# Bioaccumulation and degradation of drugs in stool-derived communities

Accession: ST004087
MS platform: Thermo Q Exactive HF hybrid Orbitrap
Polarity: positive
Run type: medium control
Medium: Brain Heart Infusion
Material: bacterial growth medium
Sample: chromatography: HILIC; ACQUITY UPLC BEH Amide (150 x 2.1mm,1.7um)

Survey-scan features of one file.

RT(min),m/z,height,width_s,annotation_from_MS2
0.34,144.982,4.6e8,1,
0.34,141.959,9.7e7,1,
0.34,214.090,7.2e7,1,
0.34,103.956,4.0e7,1,
0.34,287.889,3.3e7,1,
0.34,121.966,3.1e7,1,
0.34,113.964,2.9e7,2,
0.34,97.969,1.4e7,1,
0.34,123.964,1.3e7,1,
0.34,233.915,9.0e6,1,
0.34,235.913,7.8e6,1,
0.34,139.963,5.7e6,1,
0.34,285.894,4.3e6,1,
0.34,131.962,3.1e6,1,
0.34,145.979,2.9e6,1,
0.34,140.962,2.8e6,1,
0.34,336.803,2.6e6,1,
0.34,159.969,2.1e7,2,
0.35,182.985,1.0e8,9,
0.35,163.133,1.0e7,35,
0.35,186.981,7.8e6,11,
0.35,140.996,3.0e6,9,
0.36,680.481,2.0e7,2,
0.36,663.454,9.7e6,2,
0.36,139.988,6.0e6,10,
0.36,180.990,6.0e6,9,
0.36,154.990,5.4e6,16,
0.36,263.011,3.1e6,2,
0.37,247.017,6.6e6,2,
0.37,326.973,4.3e6,2,
0.37,426.898,4.1e6,2,
0.37,208.027,2.7e6,2,
0.38,313.143,1.1e7,2,
0.38,183.993,1.2e7,2,
0.38,327.008,5.8e6,2,
0.38,102.128,4.6e6,5,C6H16N+
0.39,284.295,9.1e7,2,
0.39,567.583,4.1e6,2,
0.39,354.101,4.0e6,2,
0.39,425.246,2.8e6,2,
0.40,256.263,1.1e8,2,
0.40,324.994,6.0e6,2,
0.40,539.551,5.9e6,2,
0.40,310.978,4.6e6,2,
0.40,308.243,3.6e6,2,
0.40,397.215,3.2e6,2,
0.40,511.520,2.8e6,2,
0.40,283.167,4.0e6,2,
0.40,250.165,3.5e6,2,
0.40,294.228,3.4e6,2,
0.41,199.113,2.0e7,2,
0.41,110.065,4.6e6,2,
0.42,98.512,1.0e7,10,
0.42,193.050,1.1e7,2,C10H9O4+
0.42,261.032,3.0e6,2,
0.43,144.982,5.4e7,2,
0.44,102.128,5.1e6,2,C6H16N+
0.44,309.227,3.8e6,2,C15H33O6+
0.44,214.180,3.2e6,2,
0.44,326.254,3.2e6,2,
0.45,341.280,2.9e7,2,CUDA (internal standard); C19H36N2O3 [M+H]+
0.45,141.959,2.6e7,4,
0.45,251.185,1.7e7,2,
0.45,138.995,9.5e6,9,
0.45,115.087,8.4e6,2,
0.45,200.996,4.3e6,5,
0.45,242.175,2.6e6,2,
0.45,240.144,3.3e6,2,
0.46,284.170,3.4e6,2,C11H26NO7+
0.47,141.091,5.0e6,2,
0.47,195.088,9.2e7,2,
0.47,96.045,3.3e7,2,
0.47,110.020,1.8e7,15,
0.47,198.185,8.5e6,35,C12H24NO+
0.47,190.017,4.7e6,2,C6H8NO4S+
0.47,216.196,4.5e6,2,
0.47,111.020,3.5e6,14,
0.48,254.160,6.3e6,2,C10H24NO6+
0.48,196.145,3.6e6,2,
0.49,97.048,9.2e6,2,
0.49,176.001,6.9e6,2,
0.49,311.974,4.8e6,2,
0.49,298.186,4.6e6,2,C12H28NO7+
0.49,294.191,3.5e6,2,
0.49,277.165,3.3e6,2,
0.50,127.076,1.5e7,2,C7H11O2+
0.50,338.217,7.6e6,2,
0.50,114.092,7.4e6,4,
0.50,280.049,7.1e6,2,
0.50,110.060,4.5e7,2,
0.50,134.060,3.8e7,2,
0.50,382.244,7.5e6,2,
0.50,349.989,5.5e6,2,
0.51,244.191,4.7e7,2,C13H26NO3+
0.51,226.180,2.7e7,2,
0.51,426.270,6.3e6,2,C19H40NO9+
0.51,324.202,3.6e6,2,
0.52,230.175,1.8e7,2,C12H24NO3+
0.52,212.165,1.3e7,2,
0.52,195.113,1.2e7,2,C10H15N2O2+
0.52,289.027,4.9e6,1,
0.52,368.228,4.5e6,2,
0.52,470.296,3.7e6,2,
0.52,412.254,2.8e6,2,
0.53,216.160,8.1e6,2,C11H22NO3+
0.53,181.097,7.8e6,2,C9H13N2O2+
0.53,264.054,4.4e6,2,
0.53,186.113,3.8e6,2,
0.53,306.064,3.3e6,2,
0.53,296.170,3.2e6,2,
0.53,188.093,3.1e6,2,
0.53,286.165,3.0e6,2,
0.53,198.149,8.2e6,2,
0.53,210.113,7.1e6,2,C11H16NO3+
0.53,174.113,5.6e6,2,C8H16NO3+
0.53,124.076,4.7e6,2,
0.53,113.060,4.6e6,2,
0.53,184.133,4.4e6,2,
0.53,262.165,4.3e6,2,
0.53,227.128,4.3e6,2,
0.53,245.138,4.1e6,2,
0.53,202.144,4.0e6,2,
0.53,593.334,3.7e6,2,
0.53,132.102,3.7e6,2,
0.53,186.076,3.6e6,2,
0.53,184.097,3.1e6,2,
0.53,366.212,3.0e6,2,
0.54,144.102,2.6e7,2,C7H14NO2+
0.54,170.118,7.8e6,2,C9H16NO2+
0.54,126.092,6.6e6,2,C7H12NO+
0.54,191.091,4.8e6,2,C8H15O5+
0.54,188.128,4.4e6,2,
0.54,226.129,4.0e6,2,
0.54,270.155,3.9e6,2,
0.54,201.160,3.1e6,2,
0.54,212.092,2.8e6,2,
0.55,156.102,4.3e6,2,C8H14NO2+
0.55,142.086,2.7e6,11,
0.55,60.045,5.7e6,30,
0.55,200.996,4.3e6,4,
0.56,100.076,2.7e8,1,
0.56,328.915,7.1e6,3,
0.56,199.144,5.3e6,1,
0.56,141.959,1.9e7,7,
0.56,102.128,7.8e6,9,C6H16N+
0.56,287.889,3.3e6,4,
0.56,125.071,3.3e6,16,C6H9N2O+
0.56,208.097,3.1e6,4,
0.57,195.123,4.8e8,2,
0.57,212.149,6.3e7,2,
0.57,133.076,5.1e7,3,
0.57,133.086,7.1e6,4,
0.57,177.112,4.0e6,2,
0.57,88.112,3.9e6,10,
0.57,240.180,3.7e6,2,
0.58,239.149,1.2e8,2,C10H23O6+
0.58,256.175,9.5e7,2,C10H22O6 [M+NH4]+
0.58,300.202,3.5e7,2,C12H26O7 [M+NH4]+
0.58,283.175,7.2e6,2,
0.58,196.097,5.3e6,4,
0.60,151.096,9.1e7,3,C6H15O4+
0.60,213.098,3.8e7,4,
0.60,168.123,3.4e7,3,
0.60,344.228,8.6e6,2,C14H30O8 [M+NH4]+
0.60,89.060,8.3e6,3,
0.60,185.103,3.4e6,4,
0.60,181.072,1.3e8,2,
0.60,322.023,5.0e6,2,
0.60,280.997,4.8e6,2,
0.60,388.254,4.7e6,3,C16H34O9 [M+NH4]+
0.60,115.050,4.0e6,2,
0.62,118.086,1.9e7,3,C5H12NO2+
0.62,123.055,7.9e6,2,
0.62,312.165,4.0e6,3,
0.62,432.280,2.7e6,2,
0.63,310.074,3.1e6,2,
0.63,230.102,3.0e6,4,
0.64,139.050,1.3e8,3,
0.64,121.040,7.3e7,3,C6H5N2O+
0.64,102.128,6.4e6,3,C6H16N+
0.64,178.090,5.6e6,2,C7H16NO2S+
0.64,183.065,4.0e6,4,
0.64,191.082,2.9e6,6,
0.64,269.113,1.7e7,2,C12H17N2O5+
0.64,286.140,4.7e6,2,
0.65,160.097,1.5e7,3,
0.65,104.071,9.7e6,1,
0.66,200.092,4.3e6,3,
0.67,104.071,2.0e7,3,
0.67,182.081,6.0e6,6,C9H12NO3+
0.68,185.128,1.3e8,2,C9H17N2O2+
0.68,126.091,7.0e6,3,C7H12NO+
0.68,158.027,3.0e6,3,
0.69,199.975,1.5e7,5,
0.69,74.097,3.8e6,3,
0.70,173.129,4.5e6,3,N-(4-acetamidobutyl)acetamide; C8H16N2O2 [M+H]+
0.70,86.060,8.6e6,1,
0.71,281.150,2.8e6,5,C14H21N2O4+
0.72,129.055,4.4e6,2,C6H9O3+
0.72,87.064,3.3e6,1,
